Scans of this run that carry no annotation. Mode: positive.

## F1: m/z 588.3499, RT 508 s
# mass|Abundance
135.006|10.0
161.096|47.9
175.114|16.1
213.091|19.1
219.170|16.2
231.171|86.8
232.179|28.1
270.046|6.5
325.219|100.0
326.220|29.5
382.182|38.3
437.280|8.2
437.339|27.7
438.343|7.5

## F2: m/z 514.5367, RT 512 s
# mass|Abundance
135.000|14.2
176.064|7.0
184.869|6.1
184.888|8.1
242.848|5.3
256.267|6.4
283.259|5.9
297.237|6.6
304.168|6.0
512.480|8.5
514.532|100.0

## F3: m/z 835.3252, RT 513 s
# mass|Abundance
184.072|91.8
185.073|7.2
226.954|5.1
404.063|3.2
404.164|100.0
405.167|35.0
406.166|6.6
454.146|38.1
455.140|7.6
650.576|7.7
651.593|4.6
654.620|4.6
778.600|4.9
835.327|6.1

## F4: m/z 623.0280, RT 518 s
# mass|Abundance
158.961|14.8
200.952|16.1
226.947|12.8
269.934|13.8
331.958|10.6
393.965|14.2
415.971|11.4
455.985|19.7
473.344|30.8
475.984|17.5
477.989|45.7
540.005|97.2
558.021|29.9
623.032|100.0

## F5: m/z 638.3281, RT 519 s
# mass|Abundance
226.954|1.8
250.238|2.8
264.267|4.4
265.274|1.6
283.263|6.2
301.143|2.0
311.295|8.2
404.159|2.5
405.171|1.7
487.232|3.2
487.318|42.4
488.264|2.2
488.322|13.1
638.329|100.0

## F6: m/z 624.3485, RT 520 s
# mass|Abundance
226.944|2.8
393.968|2.5
473.342|21.8
474.329|9.1
475.993|3.1
477.990|9.0
540.009|19.6
541.023|2.8
558.016|8.0
621.885|3.3
621.923|4.6
622.031|100.0
622.335|3.6
624.347|77.2

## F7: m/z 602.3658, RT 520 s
# mass|Abundance
161.096|28.9
175.111|19.9
200.954|5.1
219.174|9.4
227.102|10.9
231.173|73.7
232.175|13.3
233.184|8.6
339.229|100.0
340.234|27.1
382.184|32.6
451.344|5.1
452.361|4.7
600.340|6.4

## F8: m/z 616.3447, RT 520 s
# mass|Abundance
158.955|13.7
161.092|14.6
175.105|11.7
216.914|8.5
218.917|8.3
219.172|10.2
231.178|31.6
247.167|28.4
319.309|8.6
353.199|9.2
447.323|18.3
448.332|13.3
465.333|100.0
466.340|28.8

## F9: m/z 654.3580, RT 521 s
# mass|Abundance
471.324|18.4
472.324|5.2
622.154|3.0
622.331|100.0
623.336|39.3
624.332|14.1
625.299|2.2
652.344|22.9
654.361|17.7

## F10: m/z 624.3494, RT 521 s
# mass|Abundance
226.951|5.1
331.964|3.1
393.973|8.5
415.965|3.0
455.987|2.8
473.339|3.0
475.994|6.8
477.990|8.0
540.004|13.2
541.023|3.1
558.022|6.1
621.829|2.5
622.030|100.0
624.350|11.4

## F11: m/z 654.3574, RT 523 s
# mass|Abundance
184.081|3.8
200.949|6.8
216.925|4.8
226.957|5.7
244.967|3.7
471.318|24.8
472.197|3.7
472.330|5.5
622.332|100.0
623.340|41.3
624.255|4.0
624.335|11.7
652.343|14.2
654.354|22.5

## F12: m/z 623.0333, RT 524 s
# mass|Abundance
158.963|16.2
216.922|12.6
226.955|20.3
331.957|28.7
393.972|21.9
413.974|11.7
415.977|14.2
455.981|19.6
475.993|32.0
477.990|47.6
540.011|100.0
541.007|19.2
558.014|29.7
623.039|91.6

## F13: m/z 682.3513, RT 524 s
# mass|Abundance
200.917|2.2
200.953|3.0
216.926|7.7
226.956|4.3
404.163|100.0
405.106|3.2
405.165|23.5
406.129|3.1
406.163|3.7
422.192|2.7
652.339|11.3
653.311|3.4
653.351|9.5
682.346|18.8

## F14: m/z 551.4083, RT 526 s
# mass|Abundance
208.138|2.7
216.924|4.1
218.925|2.3
242.847|2.6
244.855|3.0
249.185|2.5
269.148|11.3
296.908|2.6
404.939|2.4
492.232|2.4
549.358|3.1
551.406|100.0

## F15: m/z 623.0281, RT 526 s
# mass|Abundance
200.955|16.2
226.952|15.9
331.947|16.4
351.971|17.9
393.933|16.4
393.974|19.0
415.974|17.4
455.988|23.3
475.990|30.5
477.986|46.5
540.004|100.0
541.008|16.5
558.015|31.3
623.031|77.8

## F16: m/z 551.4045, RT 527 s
# mass|Abundance
158.970|8.3
184.893|4.4
196.860|4.2
242.857|3.1
269.148|16.7
277.953|3.6
377.730|3.5
549.297|3.4
549.399|4.0
551.405|100.0

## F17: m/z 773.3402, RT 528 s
# mass|Abundance
184.071|1.4
471.321|4.4
472.323|1.1
622.331|40.1
623.333|19.5
624.335|4.9
625.329|1.1
773.339|100.0

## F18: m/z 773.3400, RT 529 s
# mass|Abundance
471.321|4.8
472.325|1.6
622.331|48.5
623.335|20.0
624.335|5.9
625.337|1.2
773.341|100.0

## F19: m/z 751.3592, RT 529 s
# mass|Abundance
161.096|4.4
231.172|15.7
337.211|3.7
358.089|3.9
382.182|21.8
383.183|5.5
449.340|57.9
450.343|18.2
470.213|15.5
471.215|6.1
488.226|4.3
582.338|100.0
583.341|39.4
584.344|11.5

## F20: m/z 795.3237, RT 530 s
# mass|Abundance
184.072|2.8
449.343|2.0
471.321|100.0
472.324|34.3
473.323|5.8
582.341|3.2
622.332|10.4
623.333|3.2
644.318|13.0
645.320|5.3
646.313|2.2

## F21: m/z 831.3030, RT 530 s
# mass|Abundance
184.071|56.5
185.070|6.7
226.956|3.0
471.322|49.1
472.329|12.8
622.330|22.9
623.334|9.6
644.302|7.6
645.315|6.4
773.175|5.5
773.341|100.0
774.346|43.9
775.337|23.2
776.332|4.7

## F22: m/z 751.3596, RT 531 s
# mass|Abundance
161.096|5.8
231.173|18.6
337.213|6.7
358.081|5.5
382.183|24.7
383.184|5.1
449.341|67.2
450.346|20.7
470.216|18.2
471.219|6.0
488.226|5.0
582.340|100.0
583.344|44.6
584.343|13.2

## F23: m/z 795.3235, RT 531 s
# mass|Abundance
184.072|5.7
200.952|2.2
471.190|3.7
471.322|100.0
472.324|35.5
473.282|2.5
473.332|5.0
582.340|3.1
622.337|9.8
623.336|6.6
644.312|12.2
645.320|5.0

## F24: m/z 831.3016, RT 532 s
# mass|Abundance
184.072|100.0
185.082|5.7
200.954|4.2
216.924|10.4
226.942|4.9
226.958|6.8
471.320|15.6
622.326|9.6
623.326|4.7
644.310|7.8
773.344|27.6
774.343|17.5
775.339|5.0
827.505|6.5

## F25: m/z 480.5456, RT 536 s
# mass|Abundance
103.923|2.3
216.925|3.8
256.266|2.2
256.302|7.7
257.304|3.3
480.545|100.0

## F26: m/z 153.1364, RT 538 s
# mass|Abundance
96.074|7.7
98.077|12.7
109.067|4.7
123.085|4.4
125.102|6.4
136.078|4.5
138.084|4.4
153.134|100.0

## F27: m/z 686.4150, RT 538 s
# mass|Abundance
174.958|7.0
200.948|6.6
216.925|20.8
218.926|7.3
226.954|10.7
404.161|24.0
405.161|11.5
535.412|37.5
536.424|10.5
537.415|5.9
684.298|8.7
684.338|14.5
684.406|57.9
686.419|100.0

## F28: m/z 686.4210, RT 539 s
# mass|Abundance
216.924|23.7
226.952|28.7
404.166|72.2
405.145|14.6
405.169|11.8
472.325|11.3
533.392|10.8
535.405|22.8
536.423|14.8
623.338|48.9
624.326|21.1
683.411|11.7
684.403|100.0
686.417|94.3

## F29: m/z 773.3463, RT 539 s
# mass|Abundance
146.975|7.5
158.960|10.5
184.075|41.9
200.952|16.0
226.951|41.2
325.215|7.6
471.334|7.9
557.403|11.2
622.333|62.7
623.332|27.4
624.332|7.7
706.372|15.9
707.405|12.3
773.338|100.0

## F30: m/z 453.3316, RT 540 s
# mass|Abundance
135.006|8.4
187.037|100.0
188.034|12.5
189.001|4.8
228.066|5.6
244.163|3.1
302.929|3.1
453.335|14.5

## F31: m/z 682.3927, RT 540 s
# mass|Abundance
158.958|4.5
216.925|15.2
226.952|7.6
404.167|23.7
405.163|5.3
471.321|10.6
472.326|8.1
535.413|11.0
622.227|7.6
622.330|100.0
623.333|42.2
624.340|14.4
625.332|5.4
682.393|14.9

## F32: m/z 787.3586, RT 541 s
# mass|Abundance
134.998|4.6
158.966|5.1
184.072|48.0
185.077|6.1
200.951|9.2
216.922|5.8
226.949|7.5
485.328|6.9
636.347|58.9
637.351|26.2
638.337|5.3
645.482|5.9
743.450|3.6
787.358|100.0

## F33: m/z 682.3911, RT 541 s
# mass|Abundance
134.998|12.5
200.955|7.4
216.918|29.3
218.916|9.4
226.950|21.2
404.165|37.6
405.171|12.8
471.294|10.5
472.335|7.5
535.418|6.6
622.221|11.4
622.333|100.0
623.337|39.2
624.335|20.4

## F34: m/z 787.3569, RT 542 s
# mass|Abundance
146.977|7.3
164.007|17.8
174.945|8.5
184.073|100.0
185.077|6.5
200.953|10.9
226.951|14.0
244.987|6.4
485.324|9.1
636.254|7.7
636.346|45.3
637.338|23.7
646.476|7.0
787.363|60.4

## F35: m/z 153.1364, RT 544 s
# mass|Abundance
96.074|6.5
98.082|6.2
111.087|3.8
125.064|3.2
125.103|14.2
153.137|100.0

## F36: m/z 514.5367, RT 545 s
# mass|Abundance
158.956|7.4
176.066|8.3
177.042|4.2
184.893|7.3
243.074|4.1
311.128|4.2
512.529|4.2
514.532|100.0

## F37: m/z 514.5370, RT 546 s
# mass|Abundance
107.933|6.4
134.999|16.3
158.965|9.1
176.063|7.4
313.125|6.0
512.510|5.5
514.532|100.0

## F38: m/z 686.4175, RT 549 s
# mass|Abundance
134.993|1.9
158.965|3.5
200.955|2.8
216.922|5.8
218.917|5.0
226.952|5.6
233.183|1.9
284.917|2.0
342.864|2.2
404.154|3.4
518.278|1.8
535.407|8.5
684.411|6.4
686.421|100.0

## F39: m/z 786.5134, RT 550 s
# mass|Abundance
120.966|9.5
134.998|18.9
158.964|15.6
164.011|11.7
184.075|100.0
200.946|12.4
216.914|13.3
218.915|14.3
226.946|23.7
243.934|12.5
310.914|10.5
404.162|11.0
645.496|26.4
646.492|9.5

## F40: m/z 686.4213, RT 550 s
# mass|Abundance
158.969|2.8
200.947|2.0
216.927|5.1
218.917|3.0
226.948|7.9
233.146|2.0
233.186|3.3
404.170|2.6
469.378|2.0
535.417|5.6
536.414|2.0
684.386|2.0
684.660|2.0
686.425|100.0

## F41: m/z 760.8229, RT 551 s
# mass|Abundance
98.980|2.9
158.960|8.8
184.073|100.0
185.074|6.2
200.953|17.2
216.922|13.2
218.912|5.3
226.952|27.8
263.238|3.0
294.906|3.3
352.878|3.0
352.895|4.0
354.893|2.7
623.513|7.3

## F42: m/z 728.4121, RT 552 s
# mass|Abundance
134.997|2.9
158.962|3.5
184.071|5.2
200.943|2.3
216.913|2.4
226.952|3.8
270.979|2.4
404.159|2.6
543.494|2.2
577.403|26.3
578.408|14.6
579.417|2.7
685.443|2.0
728.408|100.0

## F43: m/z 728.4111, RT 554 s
# mass|Abundance
184.071|1.7
185.058|1.1
226.955|1.1
268.295|1.0
270.972|1.2
404.178|1.0
577.404|28.9
578.346|3.1
578.398|13.2
579.405|2.4
617.293|1.4
685.418|1.1
686.447|1.5
728.413|100.0

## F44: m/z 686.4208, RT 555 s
# mass|Abundance
161.099|2.1
216.924|1.5
226.933|1.4
226.954|1.1
233.193|4.7
234.193|1.5
273.183|1.0
404.167|6.8
405.166|1.0
535.415|13.7
536.416|3.7
537.416|1.5
684.392|1.2
686.422|100.0

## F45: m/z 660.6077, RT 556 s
# mass|Abundance
105.023|2.1
135.003|3.2
200.959|2.1
216.920|3.0
226.923|2.3
231.173|2.7
233.191|4.5
270.984|2.8
276.981|2.1
437.136|2.2
658.572|2.5
658.613|2.5
660.611|100.0

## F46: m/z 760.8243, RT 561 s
# mass|Abundance
158.964|19.9
184.072|77.0
185.071|10.5
190.925|10.1
200.948|12.1
216.920|47.7
218.914|22.9
226.950|100.0
227.955|7.0
294.939|11.2
352.896|16.4
362.927|21.1
430.911|8.4
503.285|7.3

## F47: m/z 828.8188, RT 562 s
# mass|Abundance
158.952|10.5
158.966|12.3
176.066|8.8
184.071|100.0
216.922|54.5
218.909|13.6
226.954|78.9
270.956|8.9
352.892|10.2
362.925|8.8
394.883|8.0
488.858|10.7
530.877|9.6
826.532|8.1

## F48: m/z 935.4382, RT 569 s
# mass|Abundance
135.003|13.3
158.964|14.5
164.919|27.6
226.950|24.8
352.882|13.4
430.905|10.9
784.413|19.1
784.450|23.6
785.385|10.7
785.445|10.8
867.490|12.3
867.542|21.8
868.489|9.9
935.443|100.0

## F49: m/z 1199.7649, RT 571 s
# mass|Abundance
134.997|8.6
158.958|4.7
172.030|4.8
200.955|5.6
216.918|4.5
218.920|5.5
226.951|10.8
336.911|4.7
352.883|4.8
426.834|4.4
427.809|4.8
556.864|5.7
1197.785|5.8
1199.776|100.0

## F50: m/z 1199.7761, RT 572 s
# mass|Abundance
135.008|6.4
158.964|12.5
164.915|6.2
226.949|23.0
420.874|6.4
434.813|5.5
438.195|5.7
494.846|5.5
574.847|6.0
666.748|5.4
676.344|7.1
742.869|7.0
998.605|5.8
1199.771|100.0

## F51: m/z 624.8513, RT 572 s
# mass|Abundance
135.005|9.5
158.967|15.9
216.925|23.7
218.913|12.2
226.949|44.1
393.972|12.9
413.980|8.9
415.962|6.2
475.994|6.2
477.940|6.0
540.002|20.0
621.819|5.9
622.027|100.0
623.036|29.9

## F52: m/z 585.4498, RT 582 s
# mass|Abundance
135.000|9.3
158.964|9.1
176.075|4.9
200.923|4.8
200.957|7.0
216.914|5.0
243.931|7.8
451.248|4.6
529.354|4.3
529.391|4.7
530.394|5.9
582.522|5.4
582.605|4.3
585.446|100.0

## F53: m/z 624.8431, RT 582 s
# mass|Abundance
135.002|5.4
158.963|23.3
200.950|4.9
216.924|34.2
218.917|16.6
226.947|38.8
283.262|7.0
352.890|5.2
415.978|6.4
477.997|5.7
540.006|16.3
558.015|8.4
622.029|100.0
623.033|17.3

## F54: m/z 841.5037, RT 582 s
# mass|Abundance
158.962|24.6
200.947|14.9
216.902|10.6
216.922|8.5
226.913|8.5
226.946|100.0
286.970|17.4
294.938|7.8
295.939|7.4
362.889|11.5
362.926|16.7
430.914|24.2
784.448|6.8
841.506|47.7

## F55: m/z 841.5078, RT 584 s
# mass|Abundance
134.998|7.3
158.957|9.6
200.951|7.7
216.921|7.8
218.917|9.4
226.909|12.6
226.950|100.0
243.950|6.0
294.932|6.8
362.912|12.4
430.886|13.2
430.917|7.8
714.475|6.1
841.509|36.7

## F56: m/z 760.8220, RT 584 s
# mass|Abundance
135.001|14.9
158.960|15.2
184.076|14.3
200.952|6.9
216.920|41.1
218.922|16.6
226.952|100.0
310.929|5.1
352.893|11.5
354.893|6.9
362.935|8.0
420.885|10.8
423.005|5.7
488.877|5.8

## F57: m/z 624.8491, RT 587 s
# mass|Abundance
158.965|28.1
200.951|6.8
216.874|4.8
216.921|31.8
218.923|9.2
226.951|30.1
283.248|5.8
393.969|13.3
455.983|5.7
477.981|9.1
540.000|15.0
558.018|6.6
622.028|100.0
623.021|18.8

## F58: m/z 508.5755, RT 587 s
# mass|Abundance
110.064|3.8
134.018|2.7
135.006|4.7
176.054|5.5
216.928|4.2
226.944|5.6
256.305|7.1
284.330|5.8
382.348|2.8
508.578|100.0

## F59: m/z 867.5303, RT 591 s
# mass|Abundance
142.929|29.1
158.960|20.1
200.953|24.3
216.924|72.6
226.947|100.0
270.988|26.6
294.935|28.1
315.003|19.5
362.929|32.5
469.137|25.2
549.331|29.6
747.513|23.5
747.557|26.2
748.557|18.7

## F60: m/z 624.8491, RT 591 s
# mass|Abundance
158.963|19.0
216.920|32.0
218.920|8.3
226.948|34.3
393.971|7.7
477.991|10.7
478.962|6.4
540.004|19.9
540.986|8.4
558.002|10.2
559.517|8.0
621.911|7.8
622.023|100.0
623.038|20.5

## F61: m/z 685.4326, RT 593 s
# mass|Abundance
685.432|100.0

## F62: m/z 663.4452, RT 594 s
# mass|Abundance
134.996|10.2
226.951|16.1
311.291|14.3
383.140|17.4
439.205|51.7
440.200|15.8
495.260|100.0
496.255|27.2
551.258|11.8
551.324|44.2
552.324|22.2
607.335|9.5
607.385|17.2
660.626|13.5

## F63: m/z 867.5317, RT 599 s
# mass|Abundance
142.934|8.8
216.926|7.0
226.950|28.2
270.978|10.6
287.990|6.4
549.333|13.2
713.489|25.3
714.474|13.7
714.512|15.0
747.603|11.7
748.588|7.2
802.542|6.5
841.455|6.3
867.534|100.0

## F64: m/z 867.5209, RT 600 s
# mass|Abundance
135.000|9.5
142.941|14.8
200.953|22.1
216.924|10.7
226.945|21.2
260.956|8.9
270.956|9.7
272.983|7.3
312.039|6.9
362.930|9.6
713.486|20.3
714.492|11.0
802.550|8.6
867.526|100.0

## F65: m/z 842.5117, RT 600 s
# mass|Abundance
158.948|15.1
158.966|17.2
200.953|11.8
218.921|12.9
226.949|89.6
244.989|11.8
294.940|15.5
362.901|12.0
362.932|15.1
430.911|11.8
523.335|12.3
722.551|12.5
840.476|11.2
842.522|100.0

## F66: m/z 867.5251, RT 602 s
# mass|Abundance
158.963|6.6
162.050|5.4
216.924|10.6
218.926|5.3
226.946|19.3
270.987|6.7
301.215|5.6
304.979|5.9
362.925|6.8
549.345|7.4
713.465|6.1
747.589|6.2
802.549|4.8
867.530|100.0

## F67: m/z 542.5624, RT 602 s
# mass|Abundance
132.981|7.7
135.000|36.6
158.958|8.0
162.047|5.2
176.061|3.6
200.951|21.7
213.015|3.7
226.950|9.4
256.256|4.2
270.972|8.8
283.248|4.3
542.562|100.0

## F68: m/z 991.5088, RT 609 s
# mass|Abundance
164.923|3.5
222.879|3.8
226.947|4.7
312.032|3.5
577.527|3.4
840.501|22.1
841.419|3.4
841.509|11.0
842.486|4.5
855.731|12.1
856.691|3.8
857.740|3.4
867.534|7.5
991.516|100.0

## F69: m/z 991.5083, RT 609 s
# mass|Abundance
216.928|2.2
226.955|2.8
577.534|1.8
690.490|1.7
840.345|2.2
840.497|23.1
841.501|10.1
842.492|4.1
843.518|1.8
855.515|1.9
855.738|4.8
856.727|2.9
867.519|2.0
991.512|100.0

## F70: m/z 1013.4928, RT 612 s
# mass|Abundance
226.930|4.8
689.496|19.3
690.485|8.5
691.456|4.0
711.301|4.8
711.353|10.6
711.469|100.0
712.362|6.3
712.475|38.9
713.473|17.5
714.465|3.9
862.486|18.3
863.473|11.7
881.739|5.4

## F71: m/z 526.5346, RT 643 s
# mass|Abundance
268.298|6.3
526.530|100.0

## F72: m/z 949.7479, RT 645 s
# mass|Abundance
270.974|10.2
577.525|9.1
578.524|5.4
599.393|5.4
599.500|11.2
600.461|9.5
600.506|5.8
603.540|7.5
626.530|7.3
881.756|100.0
882.579|6.6
882.755|37.3
883.708|11.6
883.763|18.9

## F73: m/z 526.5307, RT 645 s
# mass|Abundance
167.968|3.6
200.133|4.5
219.158|3.6
289.267|3.6
295.108|4.6
316.985|3.7
341.939|3.6
526.531|100.0

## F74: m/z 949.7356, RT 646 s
# mass|Abundance
226.950|8.5
577.519|15.2
599.497|10.1
626.551|7.1
881.520|7.5
881.612|11.9
881.753|100.0
882.623|7.1
882.758|84.7
883.703|8.0
883.758|27.7
884.762|12.7
946.578|14.2
947.586|8.6

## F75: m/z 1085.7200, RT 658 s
# mass|Abundance
158.962|41.3
159.964|11.9
226.951|100.0
270.974|3.8
352.916|4.0
610.938|3.3
881.720|4.7
881.776|4.3
1082.281|3.7

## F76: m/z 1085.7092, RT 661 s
# mass|Abundance
158.945|15.2
158.965|38.3
226.868|3.6
226.952|100.0
227.960|4.4
228.942|3.9
881.727|7.1
882.759|3.7
1081.206|4.3

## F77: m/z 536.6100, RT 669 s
# mass|Abundance
143.054|4.5
282.280|5.1
534.247|5.1
536.611|100.0

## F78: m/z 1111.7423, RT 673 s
# mass|Abundance
158.918|4.7
158.937|6.2
158.963|41.4
164.925|5.1
184.989|5.3
226.921|20.8
226.950|100.0
228.964|10.1
232.912|4.6
300.906|4.8
362.919|5.3
430.892|6.5
634.865|5.2
907.774|8.1

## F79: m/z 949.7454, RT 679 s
# mass|Abundance
261.065|4.4
270.974|6.9
405.877|4.5
577.529|9.0
599.503|8.0
604.539|4.6
626.506|6.9
881.611|14.5
881.763|100.0
882.599|14.2
882.684|14.2
882.760|68.2
883.721|8.5
883.772|23.3

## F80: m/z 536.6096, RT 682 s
# mass|Abundance
132.988|5.5
158.960|4.6
219.123|5.1
237.109|4.7
284.324|7.3
536.607|100.0

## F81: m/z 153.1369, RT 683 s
# mass|Abundance
96.074|3.7
97.083|1.9
111.088|5.6
116.062|1.9
125.105|11.2
137.105|2.7
138.115|1.9
153.137|100.0

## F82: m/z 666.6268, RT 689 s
# mass|Abundance
158.958|5.5
226.791|5.5
226.947|17.3
251.125|5.6
283.267|14.2
311.292|100.0
312.292|22.9
663.466|6.3

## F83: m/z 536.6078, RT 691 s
# mass|Abundance
284.329|3.9
301.221|4.4
311.302|3.5
340.165|3.6
375.323|4.3
536.615|100.0

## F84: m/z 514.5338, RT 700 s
# mass|Abundance
176.070|18.0
226.958|8.1
236.975|4.8
240.953|4.6
242.943|5.0
256.260|5.4
318.238|6.2
514.534|100.0

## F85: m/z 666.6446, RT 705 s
# mass|Abundance
226.956|19.2
241.054|3.0
305.287|3.1
311.184|3.8
311.216|3.1
311.293|100.0
312.293|19.1
409.362|3.1
664.549|3.1
666.648|11.5

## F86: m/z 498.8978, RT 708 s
# mass|Abundance
158.961|100.0
162.050|5.0
165.083|4.4
226.955|34.7
248.217|5.4

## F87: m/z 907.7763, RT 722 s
# mass|Abundance
158.963|8.2
226.952|100.0
227.955|6.1
270.959|5.0
294.939|12.8
295.945|6.2
362.921|37.9
430.913|26.7
498.895|6.0
566.869|6.2
625.507|4.9
654.635|4.4
841.469|5.1
907.771|22.6

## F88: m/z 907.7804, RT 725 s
# mass|Abundance
158.963|20.8
164.920|17.0
216.917|6.3
226.952|100.0
227.957|15.9
270.977|8.9
294.939|19.5
362.923|43.4
430.917|31.6
498.908|11.8
841.465|6.8
841.512|10.4
842.479|7.8
907.786|32.8

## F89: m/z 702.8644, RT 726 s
# mass|Abundance
134.997|3.9
158.961|21.6
162.046|2.4
184.072|10.7
226.950|100.0
227.953|7.2
228.943|2.1
294.938|6.2
362.923|4.4
700.658|4.0

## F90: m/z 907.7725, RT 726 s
# mass|Abundance
135.003|6.2
158.962|14.9
216.920|6.3
226.949|100.0
294.936|9.9
362.921|23.7
430.814|6.8
430.905|16.3
498.918|7.7
556.829|5.3
603.509|5.0
604.551|7.0
841.514|16.8
907.776|27.3

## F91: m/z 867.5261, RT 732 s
# mass|Abundance
142.945|8.5
146.974|15.8
158.961|13.5
200.939|9.4
226.951|85.8
362.923|17.5
430.907|13.2
619.474|36.0
620.468|8.7
743.485|13.7
747.594|8.5
802.530|32.7
803.547|8.2
867.529|100.0

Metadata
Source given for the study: animalia
Instrument: maXis
Preparation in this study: Bile extracts, positive mode LC-MS/MS on a Bruker maXis instrument.
Material: bile
Method: positive mode LC-MS/MS, maXis
Title: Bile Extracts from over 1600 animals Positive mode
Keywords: Bile Acids, Animals, Bile Salts
